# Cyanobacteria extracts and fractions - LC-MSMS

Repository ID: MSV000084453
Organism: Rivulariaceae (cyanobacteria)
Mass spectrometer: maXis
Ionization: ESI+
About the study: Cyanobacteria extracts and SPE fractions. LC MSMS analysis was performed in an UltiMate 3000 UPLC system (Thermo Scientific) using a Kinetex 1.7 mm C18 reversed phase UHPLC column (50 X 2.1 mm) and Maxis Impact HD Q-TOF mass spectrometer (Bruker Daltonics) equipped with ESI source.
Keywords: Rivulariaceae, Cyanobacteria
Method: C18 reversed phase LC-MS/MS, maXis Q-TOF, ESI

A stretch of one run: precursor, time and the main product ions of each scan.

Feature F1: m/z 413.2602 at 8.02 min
m/z: 413.2603 301.1293 188.9960 302.1283 170.9830 184.8683 119.0574 329.1523 107.0547 319.1333
INTENSITY: 1.000 0.435 0.175 0.082 0.061 0.061 0.055 0.033 0.028 0.028

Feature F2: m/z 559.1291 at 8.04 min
m/z: 559.1280 557.2571 358.0577 357.0609 142.9119 184.8658 284.8020 301.0513 557.4304 285.9979 223.0478 556.5828 140.0451 207.0089 473.0672 312.2777
INTENSITY: 1.000 0.062 0.061 0.052 0.050 0.047 0.039 0.039 0.038 0.036 0.033 0.033 0.032 0.030 0.030 0.029

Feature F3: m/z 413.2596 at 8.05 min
m/z: 413.2585 301.1282 188.9925 170.9807
INTENSITY: 1.000 0.574 0.290 0.052

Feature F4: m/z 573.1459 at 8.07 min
m/z: 573.1451 237.0617 301.0480 357.0576 571.4116 239.0616 299.0509 238.0619 223.0444 356.0602 300.0502 286.9960 358.0560 225.0298 281.0401 283.0365 227.0217 355.0598 167.0324 224.0478 240.0599 417.0286
INTENSITY: 1.000 0.041 0.033 0.031 0.028 0.027 0.025 0.022 0.017 0.016 0.015 0.011 0.011 0.010 0.010 0.009 0.009 0.008 0.008 0.008 0.007 0.006

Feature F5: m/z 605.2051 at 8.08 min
m/z: 605.2057 577.2094 489.1532 491.1575 579.2052 578.2119 576.1659 490.1604 462.1276 476.1472 545.1876 492.1649 463.1231 461.1221 517.1451 518.1508 493.1629 578.1647 590.1790 580.2090 519.1419 548.1753
INTENSITY: 1.000 0.364 0.283 0.229 0.196 0.187 0.175 0.106 0.106 0.082 0.074 0.069 0.067 0.061 0.056 0.053 0.052 0.051 0.049 0.047 0.042 0.038

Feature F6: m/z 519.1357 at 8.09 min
m/z: 299.0493 281.0364 149.0196 167.0322 300.0501 344.9659 301.0455 147.0400 282.0373 415.0298 225.0261 359.0190 326.9544 239.0779 283.0188 345.9663 223.0457 73.0105 346.9647 150.0201 221.0672 360.0202
INTENSITY: 1.000 0.416 0.316 0.290 0.281 0.239 0.170 0.142 0.126 0.125 0.120 0.119 0.116 0.109 0.096 0.084 0.069 0.063 0.054 0.052 0.047 0.036

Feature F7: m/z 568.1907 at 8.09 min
m/z: 237.0621 299.0493 355.0603 284.9961 223.0460 281.0373 238.0636 356.0608 300.0500 225.0249 359.0194 301.0472 357.0601 167.0320 239.0623 149.0200 371.0919 415.0300 282.0375 266.9850 224.0463 344.9658
INTENSITY: 1.000 0.871 0.709 0.340 0.335 0.301 0.237 0.231 0.221 0.220 0.127 0.126 0.122 0.113 0.113 0.107 0.093 0.088 0.085 0.085 0.083 0.076

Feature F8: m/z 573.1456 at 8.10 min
m/z: 573.1452 237.0623 301.0461 239.0600 357.0580 299.0495 300.0506 238.0631 223.0458 283.0342 225.0408 286.9943 356.0605 358.0606 227.0241 284.9962 355.0608 361.0177 282.0373 302.0472 149.0201 281.0362
INTENSITY: 1.000 0.067 0.066 0.047 0.046 0.035 0.031 0.031 0.022 0.021 0.020 0.019 0.017 0.016 0.015 0.014 0.014 0.012 0.011 0.011 0.011 0.011

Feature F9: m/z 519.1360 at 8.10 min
m/z: 299.0489 281.0373 149.0197 167.0323 300.0497 344.9668 225.0246 147.0405 301.0474 326.9547 282.0381 415.0302 359.0192 283.0197 239.0777 223.0460 345.9681 73.0107 168.0339 150.0203 346.9626 221.0659
INTENSITY: 1.000 0.388 0.309 0.277 0.263 0.258 0.164 0.142 0.132 0.108 0.106 0.105 0.091 0.084 0.082 0.079 0.077 0.064 0.045 0.044 0.041 0.039

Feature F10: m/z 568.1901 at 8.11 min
m/z: 237.0624 299.0490 355.0595 223.0458 284.9978 281.0370 300.0495 225.0252 238.0625 356.0606 167.0313 266.9843 149.0194 301.0478 239.0617 357.0570 359.0195 371.0934 415.0287 282.0374 344.9653 73.0104
INTENSITY: 1.000 0.802 0.610 0.360 0.277 0.273 0.230 0.230 0.224 0.197 0.149 0.123 0.116 0.113 0.105 0.096 0.092 0.085 0.083 0.073 0.066 0.065

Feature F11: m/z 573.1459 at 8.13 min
m/z: 573.1448 237.0603 301.0485 357.0590 503.2411 549.2805 299.0489 239.0622 223.0481 356.0615 226.0266 302.0515 238.0646 286.9945 300.0476 284.9980 281.0370 149.0183 167.0322 283.0388 225.0393 282.0370
INTENSITY: 1.000 0.051 0.046 0.038 0.037 0.035 0.023 0.023 0.022 0.019 0.017 0.015 0.015 0.014 0.014 0.013 0.012 0.012 0.012 0.011 0.011 0.010

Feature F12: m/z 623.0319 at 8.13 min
m/z: 623.0317 540.0034 477.9843 558.0139 393.9634 475.9894 455.9829 415.9658 413.9702 541.0040 331.9416 351.9505 621.4363 289.9310 457.9784 395.9561 353.9456 290.9146
INTENSITY: 1.000 0.892 0.313 0.308 0.223 0.191 0.165 0.117 0.115 0.106 0.088 0.061 0.055 0.054 0.046 0.044 0.041 0.040

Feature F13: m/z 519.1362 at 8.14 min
m/z: 299.0501 225.0256 281.0371 300.0488 223.0455 167.0316 149.0197 344.9665 147.0396 359.0193 226.0244 301.0446 239.0790 415.0291 282.0380 326.9521 416.0346 283.0159 207.0108 418.9910 346.9637 345.9670
INTENSITY: 1.000 0.448 0.378 0.348 0.283 0.257 0.212 0.152 0.147 0.120 0.097 0.097 0.096 0.091 0.089 0.077 0.075 0.070 0.063 0.059 0.054 0.053

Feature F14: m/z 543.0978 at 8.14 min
m/z: 543.0970 184.8669 540.5348 311.2848 485.1072 225.0324 256.2501 286.9918 540.3404 299.0508 226.0414 209.0499 486.1087 352.7999
INTENSITY: 1.000 0.110 0.089 0.057 0.055 0.048 0.047 0.028 0.028 0.028 0.025 0.022 0.022 0.021

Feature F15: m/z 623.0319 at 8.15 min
m/z: 623.0308 540.0033 477.9852 558.0151 393.9631 475.9886 455.9826 415.9661 413.9718 331.9427 541.0067 351.9511 289.9307 329.9452 457.9764 353.9462 333.9389 290.9163 291.9261 269.9227 559.0182
INTENSITY: 1.000 0.949 0.342 0.292 0.183 0.179 0.176 0.133 0.119 0.108 0.099 0.083 0.068 0.048 0.048 0.047 0.044 0.044 0.043 0.040 0.039

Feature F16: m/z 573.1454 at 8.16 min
m/z: 573.1442 549.2828 503.2467 301.0467 238.0625 239.0604 237.0626 184.8672 299.0500 225.0455 356.0652 283.0336 357.0512 355.0582 226.0284 476.2200 223.0500 300.0531 513.3900 121.0713 220.1842 149.0215
INTENSITY: 1.000 0.071 0.052 0.046 0.045 0.042 0.041 0.037 0.037 0.030 0.030 0.025 0.022 0.021 0.021 0.019 0.017 0.016 0.016 0.014 0.014 0.014

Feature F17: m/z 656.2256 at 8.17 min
m/z: 653.2151 654.2205 656.2201 654.4918 593.1932 594.1957
INTENSITY: 1.000 0.419 0.152 0.123 0.047 0.040

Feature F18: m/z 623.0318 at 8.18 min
m/z: 623.0318 540.0029 477.9846 558.0140 475.9904 393.9622 455.9836 413.9697 415.9653 541.0087 331.9436 289.9294 351.9485 457.9785 269.9222 333.9384 290.9135 352.9342 395.9603
INTENSITY: 1.000 0.866 0.329 0.286 0.172 0.168 0.165 0.123 0.121 0.114 0.094 0.066 0.065 0.046 0.044 0.039 0.038 0.037 0.037

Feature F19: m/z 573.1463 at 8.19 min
m/z: 573.1467 184.8678 357.0565 237.0604 284.7957 238.0645 356.0664 223.0482 227.0249 503.2375 301.0393 299.0593 162.8836 283.0383 284.9923 164.8994 239.0623 219.1914 344.7644 398.1640 571.4141 134.0710
INTENSITY: 1.000 0.073 0.069 0.065 0.044 0.036 0.031 0.031 0.031 0.027 0.027 0.026 0.026 0.025 0.025 0.025 0.025 0.024 0.024 0.023 0.023 0.022

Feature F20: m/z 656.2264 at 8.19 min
m/z: 653.2171 654.2160 654.4921 552.2748 653.2941 285.0005 654.4322 656.2203 654.3036 567.2652 184.8669 137.0725 371.0920 552.1794 654.0888 284.7998 446.7195 593.1970 355.0620 252.8642 594.2057 653.4424
INTENSITY: 1.000 0.499 0.322 0.181 0.136 0.112 0.111 0.097 0.087 0.076 0.074 0.067 0.067 0.063 0.060 0.059 0.058 0.058 0.057 0.056 0.056 0.056

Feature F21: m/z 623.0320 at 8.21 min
m/z: 623.0312 540.0040 477.9847 558.0153 475.9895 455.9822 393.9632 413.9704 541.0054 331.9437 415.9674 351.9512 289.9297 457.9796 353.9473 329.9469 395.9593 478.9803 290.9138
INTENSITY: 1.000 0.882 0.284 0.267 0.175 0.169 0.168 0.140 0.110 0.108 0.082 0.079 0.057 0.052 0.046 0.045 0.042 0.042 0.041

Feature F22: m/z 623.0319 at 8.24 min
m/z: 623.0316 540.0041 477.9854 558.0145 475.9893 393.9637 455.9818 415.9654 413.9693 541.0052 331.9427 351.9507 457.9803 289.9289 333.9385 395.9614 329.9475 290.9145 291.9253 373.9547 269.9211
INTENSITY: 1.000 0.959 0.367 0.326 0.242 0.233 0.177 0.147 0.139 0.127 0.122 0.093 0.077 0.051 0.044 0.043 0.042 0.041 0.041 0.041 0.041

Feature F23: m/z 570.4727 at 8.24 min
m/z: 298.2253 316.2376 280.2145 237.0603 252.2153 317.2385 236.2200 299.2286 299.0482 281.2183 355.0633 282.2281 223.0438 270.2275 281.0379 254.2314 289.2432 237.2050 288.2403 242.8330 300.0497 184.8686
INTENSITY: 1.000 0.746 0.519 0.334 0.253 0.228 0.220 0.219 0.203 0.166 0.139 0.126 0.106 0.103 0.100 0.098 0.096 0.095 0.087 0.086 0.083 0.074

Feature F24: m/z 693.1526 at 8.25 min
m/z: 137.0309 369.2609 184.8690 141.0292 277.1618 633.1510 635.1503 691.1356 565.2742 249.1635 435.2376 637.1628 691.4390 108.0529 225.0386 284.8019 562.4059 575.1332 190.8821 157.1027 231.1535
INTENSITY: 1.000 0.969 0.907 0.895 0.841 0.792 0.502 0.448 0.390 0.371 0.351 0.324 0.305 0.297 0.293 0.282 0.282 0.282 0.262 0.259 0.259

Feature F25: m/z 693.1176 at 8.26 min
m/z: 693.1191 277.1663 633.1446 137.0344 435.2316 369.2535 278.1705 691.4554 231.1533 691.1385 141.0291 284.8016 356.0609 347.1158 344.9634 223.0430 690.5247 357.0591 184.8654 635.1572 690.3290 190.8813
INTENSITY: 1.000 0.115 0.049 0.046 0.033 0.030 0.025 0.025 0.024 0.024 0.022 0.021 0.021 0.020 0.019 0.018 0.016 0.016 0.016 0.015 0.015 0.014

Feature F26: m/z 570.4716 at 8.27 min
m/z: 298.2253 316.2354 280.2137 252.2162 237.0610 317.2421 299.0490 281.2143 299.2302 236.2208 184.8676 284.8017 237.2035 342.7589 543.0966 224.0460 567.3083 239.0674 284.9922 297.2791 252.8571 544.0964
INTENSITY: 1.000 0.636 0.429 0.266 0.259 0.237 0.227 0.224 0.211 0.208 0.197 0.119 0.107 0.107 0.106 0.098 0.092 0.077 0.071 0.070 0.069 0.066

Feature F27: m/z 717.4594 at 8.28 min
m/z: 717.4564 349.1875 489.2429 355.0605 299.0470 184.8675 391.2401 401.2918 633.4445 415.0276 715.5406 686.4346 489.0496 714.4879 418.9923 284.8004 282.0356 342.7637 490.2459 581.0797 237.0671 326.9805
INTENSITY: 1.000 0.165 0.119 0.060 0.058 0.047 0.039 0.038 0.036 0.034 0.032 0.031 0.029 0.029 0.029 0.027 0.027 0.025 0.025 0.024 0.022 0.022

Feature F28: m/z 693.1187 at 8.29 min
m/z: 693.1192 633.1501 691.1422 284.8051 357.0616 634.1520 417.0266 402.9713 421.9874 369.2499 635.1459 691.4728 342.7646 137.0328 184.8654 277.1657 223.0412 446.7101 418.0309 265.0657 285.8042 299.0481
INTENSITY: 1.000 0.027 0.016 0.016 0.012 0.012 0.011 0.011 0.010 0.010 0.009 0.008 0.008 0.008 0.008 0.008 0.008 0.007 0.007 0.007 0.006 0.006

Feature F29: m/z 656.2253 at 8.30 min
m/z: 653.2037 654.2186 617.2397 615.2209 167.0329 653.3026 149.0188 552.2739 132.0555 299.0508 460.9387 616.2339 168.0336 184.8672 551.0217 476.9922 656.2214 415.0309 341.0050 355.0649 557.2092 618.2473
INTENSITY: 1.000 0.431 0.409 0.195 0.154 0.150 0.130 0.130 0.119 0.109 0.101 0.100 0.098 0.098 0.096 0.095 0.093 0.092 0.088 0.088 0.087 0.087

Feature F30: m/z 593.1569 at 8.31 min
m/z: 418.9902 149.0200 239.0782 299.0492 167.0315 400.9760 284.9956 419.9897 300.0492 73.0107 147.0406 281.0374 344.9699 355.0609 221.0658 401.9760 415.0286 266.9879 356.0663 240.0793 420.9913 345.9669
INTENSITY: 1.000 0.993 0.933 0.827 0.747 0.736 0.434 0.433 0.389 0.368 0.363 0.348 0.340 0.338 0.293 0.279 0.252 0.192 0.180 0.176 0.169 0.167

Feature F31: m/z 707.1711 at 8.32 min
m/z: 707.1703 357.0585 355.0609 356.0616 223.0459 299.0492 361.0178 431.0829 301.0484 373.0890 358.0585 225.0419 359.0197 360.0205 284.9972 300.0497 286.9937 224.0467 343.0058 371.0925 372.0927 430.0842
INTENSITY: 1.000 0.050 0.041 0.029 0.022 0.021 0.019 0.017 0.017 0.017 0.015 0.015 0.014 0.013 0.013 0.012 0.011 0.010 0.010 0.009 0.009 0.007

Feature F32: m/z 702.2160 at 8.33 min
m/z: 355.0604 299.0496 359.0191 223.0456 356.0609 371.0924 284.9962 429.0818 357.0592 341.0075 225.0253 281.0373 360.0193 300.0498 430.0838 297.0699 372.0934 266.9844 149.0194 361.0172 167.0321 224.0467
INTENSITY: 1.000 0.409 0.407 0.369 0.350 0.264 0.247 0.228 0.199 0.158 0.153 0.142 0.132 0.109 0.105 0.099 0.091 0.085 0.077 0.076 0.071 0.070

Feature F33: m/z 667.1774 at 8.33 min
m/z: 359.0190 341.0076 360.0202 355.0606 429.0822 225.0251 239.0785 149.0199 284.9965 167.0320 299.0492 361.0177 221.0661 342.0074 356.0608 430.0841 73.0113 342.9986 147.0406 266.9847 431.0800 357.0579
INTENSITY: 1.000 0.417 0.323 0.312 0.305 0.272 0.262 0.204 0.195 0.187 0.179 0.170 0.145 0.136 0.124 0.113 0.078 0.078 0.078 0.068 0.067 0.060

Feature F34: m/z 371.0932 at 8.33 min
m/z: 284.9960 266.9849 299.0488 268.9647 225.0246 73.0115 149.0202 285.9969 281.0368 283.0164 300.0493 267.9856 167.0323 286.9951 355.0595 207.0130 269.9629 91.0252 303.0083 301.0450 226.0250 250.9516
INTENSITY: 1.000 0.519 0.445 0.323 0.310 0.199 0.176 0.172 0.151 0.141 0.134 0.133 0.132 0.108 0.104 0.094 0.089 0.081 0.077 0.064 0.051 0.044

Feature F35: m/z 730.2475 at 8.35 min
m/z: 355.0617 359.0198 467.0973 429.0822 356.0619 541.1172 223.0450 299.0505 371.0938 360.0181 430.0846 361.0177 285.0251 431.0825 284.9974 357.0588 468.0970 542.1194 225.0272 341.0090 281.0386 149.0195
INTENSITY: 1.000 0.663 0.503 0.433 0.399 0.391 0.356 0.354 0.317 0.299 0.264 0.241 0.237 0.236 0.235 0.221 0.208 0.206 0.202 0.165 0.149 0.148

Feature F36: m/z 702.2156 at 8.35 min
m/z: 355.0606 299.0493 223.0457 359.0195 356.0612 284.9962 371.0927 429.0824 357.0589 341.0078 281.0376 225.0259 360.0202 300.0504 266.9843 430.0834 297.0697 372.0932 224.0466 149.0198 361.0173 167.0326
INTENSITY: 1.000 0.407 0.398 0.385 0.350 0.273 0.236 0.225 0.190 0.175 0.162 0.160 0.125 0.110 0.104 0.094 0.089 0.087 0.083 0.078 0.072 0.070

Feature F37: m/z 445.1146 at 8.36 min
m/z: 359.0190 225.0252 149.0200 167.0323 341.0073 360.0193 147.0403 342.9887 73.0108 324.9752 361.0173 342.0083 207.0127 226.0255 299.0493 91.0245 223.0456 168.0335 343.9881 150.0208 227.0220 325.9757
INTENSITY: 1.000 0.646 0.589 0.532 0.499 0.350 0.257 0.237 0.223 0.211 0.191 0.171 0.146 0.125 0.104 0.091 0.084 0.080 0.079 0.077 0.072 0.072

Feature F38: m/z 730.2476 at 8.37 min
m/z: 355.0604 359.0183 223.0461 429.0818 467.0973 360.0199 356.0605 299.0493 371.0940 341.0085 541.1194 361.0190 284.9953 430.0829 285.0251 357.0590 468.0967 225.0247 431.0840 149.0183 542.1191 342.0085
INTENSITY: 1.000 0.674 0.407 0.360 0.359 0.334 0.330 0.328 0.295 0.291 0.275 0.247 0.237 0.237 0.233 0.231 0.158 0.153 0.141 0.140 0.126 0.124

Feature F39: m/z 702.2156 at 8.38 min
m/z: 355.0605 299.0496 359.0196 223.0458 356.0611 284.9963 429.0825 371.0924 357.0587 341.0080 281.0376 225.0258 360.0200 300.0506 266.9847 430.0834 297.0697 372.0934 224.0466 149.0199 361.0182 167.0323
INTENSITY: 1.000 0.447 0.426 0.401 0.358 0.290 0.231 0.227 0.193 0.172 0.168 0.167 0.139 0.123 0.105 0.094 0.092 0.090 0.085 0.083 0.081 0.079

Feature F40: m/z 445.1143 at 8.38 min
m/z: 359.0185 225.0252 149.0197 167.0325 341.0079 360.0190 342.9884 73.0107 147.0401 324.9755 361.0162 207.0128 342.0096 226.0247 91.0246 168.0341 343.9896 299.0488 325.9764 150.0197 223.0455 300.0486
INTENSITY: 1.000 0.687 0.632 0.578 0.419 0.373 0.370 0.323 0.315 0.223 0.168 0.146 0.142 0.121 0.119 0.101 0.096 0.096 0.081 0.079 0.074 0.066

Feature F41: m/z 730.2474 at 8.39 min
m/z: 355.0596 541.1176 429.0807 299.0495 359.0193 167.0323 223.0463 467.0967 356.0609 371.0919 149.0198 357.0608 360.0181 727.4608 225.0250 285.0044 285.0220 341.0088 301.0445 543.1144 542.1306 430.0831
INTENSITY: 1.000 0.600 0.556 0.507 0.493 0.478 0.457 0.451 0.373 0.329 0.323 0.289 0.286 0.246 0.237 0.233 0.220 0.204 0.188 0.172 0.166 0.159

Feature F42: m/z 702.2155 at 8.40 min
m/z: 355.0602 299.0493 359.0195 223.0456 356.0612 284.9973 371.0926 429.0820 225.0257 357.0583 341.0078 281.0364 360.0199 300.0500 297.0703 430.0845 149.0193 266.9844 372.0935 224.0460 301.0479 285.9982
INTENSITY: 1.000 0.454 0.410 0.377 0.328 0.269 0.195 0.176 0.172 0.165 0.135 0.125 0.125 0.102 0.096 0.093 0.082 0.082 0.081 0.077 0.072 0.069

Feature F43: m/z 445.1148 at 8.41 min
m/z: 359.0190 225.0250 149.0185 167.0314 341.0067 73.0100 342.9919 360.0192 324.9764 147.0398 361.0183 226.0276 284.9956 91.0245 207.0150 223.0428 343.9944 342.0070 168.0326 325.9742 184.8678 150.0209
INTENSITY: 1.000 0.616 0.550 0.531 0.445 0.322 0.313 0.289 0.283 0.283 0.210 0.195 0.167 0.163 0.148 0.148 0.139 0.137 0.121 0.104 0.087 0.075

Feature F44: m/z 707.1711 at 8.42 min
m/z: 707.1708 357.0588 355.0614 356.0612 223.0463 299.0491 361.0192 301.0471 359.0213 431.0812 300.0502 284.9957 286.9940 225.0381 224.0443 360.0195 373.0902 358.0607 371.0933 343.0072 285.9973 372.0912
INTENSITY: 1.000 0.060 0.040 0.033 0.025 0.023 0.023 0.021 0.019 0.016 0.016 0.014 0.014 0.013 0.013 0.012 0.012 0.011 0.010 0.010 0.009 0.009

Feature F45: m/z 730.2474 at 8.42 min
m/z: 149.0197 534.9679 167.0318 535.9692 355.0598 467.0975 239.0777 536.9654 299.0471 147.0406 418.9893 359.0155 460.9489 400.9777 221.0654 371.0932 225.0252 429.0804 537.9679 541.1246 73.0114 727.4664
INTENSITY: 1.000 0.935 0.813 0.752 0.716 0.671 0.623 0.494 0.457 0.419 0.409 0.406 0.399 0.305 0.271 0.245 0.242 0.217 0.216 0.214 0.212 0.209

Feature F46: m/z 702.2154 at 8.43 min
m/z: 355.0606 299.0492 223.0459 359.0191 356.0614 371.0925 284.9969 429.0832 357.0587 225.0252 341.0085 360.0204 281.0377 300.0487 149.0203 297.0692 301.0471 266.9854 372.0933 430.0844 361.0185 167.0322
INTENSITY: 1.000 0.449 0.432 0.427 0.345 0.264 0.258 0.232 0.187 0.144 0.138 0.135 0.118 0.098 0.096 0.095 0.095 0.089 0.086 0.086 0.081 0.079

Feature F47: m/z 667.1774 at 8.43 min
m/z: 359.0188 341.0075 360.0188 355.0600 239.0791 225.0249 429.0844 149.0201 284.9952 361.0185 299.0498 167.0334 221.0665 430.0847 342.0085 147.0408 266.9861 73.0102 431.0825 207.0137 342.9985 356.0610
INTENSITY: 1.000 0.379 0.297 0.290 0.289 0.276 0.255 0.210 0.205 0.190 0.155 0.140 0.135 0.109 0.093 0.080 0.076 0.074 0.070 0.065 0.061 0.060

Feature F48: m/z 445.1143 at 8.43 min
m/z: 225.0233 149.0196 359.0189 167.0323 341.0076 73.0104 342.9868 342.0126 147.0391 360.0196 324.9780 184.8680 207.0129 284.9977 361.0175 343.9853 299.0518 223.0440 226.0294 325.9767 168.0349 74.0107
INTENSITY: 1.000 0.953 0.883 0.783 0.720 0.484 0.439 0.378 0.363 0.347 0.303 0.260 0.243 0.180 0.171 0.144 0.137 0.117 0.110 0.109 0.106 0.088

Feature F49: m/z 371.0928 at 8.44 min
m/z: 284.9973 266.9838 299.0504 225.0260 73.0114 91.0243 268.9630 285.9959 184.8695 281.0376 300.0525 355.0603 207.0137 283.0186 267.9847 150.9997 167.0371 149.0200 286.9991 169.0147 287.9925 269.9658
INTENSITY: 1.000 0.697 0.526 0.324 0.245 0.218 0.202 0.199 0.183 0.163 0.136 0.134 0.132 0.124 0.116 0.097 0.091 0.091 0.083 0.082 0.080 0.078

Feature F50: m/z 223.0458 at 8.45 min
m/z: 208.9920 207.0128 190.9797 208.0159 192.9761 169.0201 155.9502 133.9344 210.9923
INTENSITY: 1.000 0.565 0.430 0.100 0.082 0.071 0.061 0.056 0.051

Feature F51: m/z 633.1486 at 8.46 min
m/z: 633.1503 355.0602 357.0561 550.2627 356.0612 573.1424 595.5143 544.2056 373.1031 361.0114 266.9879 440.8622 286.9964 299.0461 353.2316 358.0592 242.8367 301.0475 511.3775 284.9977 520.2748 344.7896
INTENSITY: 1.000 0.062 0.056 0.054 0.046 0.041 0.039 0.036 0.032 0.030 0.030 0.029 0.029 0.027 0.027 0.027 0.026 0.026 0.026 0.025 0.024 0.024

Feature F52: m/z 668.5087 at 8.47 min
m/z: 668.5081 359.0190 239.0784 341.0084 355.0605 225.0261 360.0213 299.0478 284.9956 429.0812 167.0317 149.0198 221.0675 73.0102 361.0199 622.0270 342.0061 342.9937 430.0837 356.0599 266.9839 650.4988
INTENSITY: 1.000 0.291 0.120 0.116 0.110 0.109 0.103 0.091 0.090 0.079 0.074 0.070 0.055 0.047 0.047 0.036 0.032 0.031 0.031 0.026 0.025 0.024

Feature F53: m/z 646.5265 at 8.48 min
m/z: 311.2095 310.2256 292.2142 328.2384 628.5144 293.1995 312.2117 346.2486 610.5032 100.0077 197.1683 264.2162 300.2747 123.0153 275.1847 222.2034 629.5151 265.2079 233.1743 251.1858 294.2026 500.4746
INTENSITY: 1.000 0.363 0.309 0.272 0.247 0.235 0.200 0.199 0.170 0.157 0.148 0.117 0.116 0.110 0.096 0.094 0.091 0.088 0.074 0.074 0.070 0.067

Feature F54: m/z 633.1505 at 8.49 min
m/z: 633.1491 357.0640 355.0640 184.8676 225.0464 550.2652 301.0444 90.9421 630.4600 299.0419 501.2240 284.8031 227.0186 346.7820 190.8835 630.0863 544.2219 500.2186 340.7621 358.0562 554.2286 555.2478
INTENSITY: 1.000 0.065 0.053 0.049 0.045 0.044 0.038 0.037 0.036 0.036 0.033 0.030 0.030 0.029 0.029 0.028 0.027 0.025 0.025 0.024 0.023 0.023

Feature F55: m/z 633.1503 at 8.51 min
m/z: 633.1501 357.0570 355.0591 285.9957 284.9949 284.0364 226.0278 225.0442 358.0551 225.0211 630.4619 284.8010 630.4066 373.0930 631.4609 356.0597 437.2031 227.0249 551.2656 547.2252 224.0407 282.8080
INTENSITY: 1.000 0.088 0.043 0.043 0.041 0.037 0.037 0.033 0.032 0.032 0.032 0.031 0.030 0.029 0.029 0.027 0.027 0.027 0.027 0.026 0.025 0.025

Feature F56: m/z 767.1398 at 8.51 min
m/z: 767.1392 707.1761 708.1700 709.1741 194.9814 357.0611 355.0620 431.0764 765.1472 417.0239 581.1081 765.5095 486.1116 711.1545 148.0345 81.0350 712.1779 184.8651 284.7962 560.1302 356.0558 358.0544
INTENSITY: 1.000 0.080 0.058 0.050 0.026 0.025 0.022 0.020 0.018 0.015 0.014 0.014 0.013 0.012 0.011 0.011 0.011 0.010 0.010 0.010 0.010 0.010

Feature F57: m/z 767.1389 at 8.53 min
m/z: 767.1400 707.1722 709.1777 708.1740 710.1650 196.9208 485.1069 184.8676 633.1542 284.8013 342.7664 426.7388 711.1577 575.5153 643.2407 308.1048 402.9722 478.2963
INTENSITY: 1.000 0.271 0.243 0.226 0.093 0.079 0.065 0.052 0.049 0.047 0.046 0.042 0.041 0.040 0.040 0.039 0.038 0.037

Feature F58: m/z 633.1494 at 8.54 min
m/z: 633.1503 357.0580 223.0429 225.0396 299.0479 184.8681 227.0225 359.0183 550.2574 549.2419 356.0630 373.0925 355.0617 358.0597 629.7477 301.0447 361.0170 559.2674 158.9366 631.4826 73.0096 360.0167
INTENSITY: 1.000 0.082 0.065 0.052 0.040 0.038 0.036 0.034 0.030 0.030 0.029 0.029 0.028 0.026 0.025 0.024 0.023 0.022 0.021 0.021 0.021 0.021

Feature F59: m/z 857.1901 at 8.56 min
m/z: 857.1937 855.2153 355.0639 299.0423 284.8018 430.0823 356.0561 357.0561 431.0812 798.1993 80.9135 475.3094 429.0808 164.8937 634.1453 721.1890 358.0580 225.0407 297.0682 184.8708 267.9835 301.0474
INTENSITY: 1.000 0.069 0.039 0.027 0.026 0.026 0.022 0.018 0.017 0.016 0.016 0.015 0.014 0.014 0.014 0.013 0.013 0.012 0.012 0.011 0.011 0.011

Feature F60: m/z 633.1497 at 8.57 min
m/z: 633.1504 357.0583 301.0461 355.0624 184.8674 286.9915 223.0479 80.9140 224.0491 294.2301 164.8974 500.2151 268.9834 373.0834 361.0182 342.7634 312.2486 266.9879 358.0593 359.0210 359.0472 242.8321
INTENSITY: 1.000 0.083 0.074 0.068 0.039 0.034 0.034 0.033 0.029 0.027 0.027 0.027 0.022 0.021 0.021 0.020 0.020 0.019 0.019 0.019 0.018 0.016
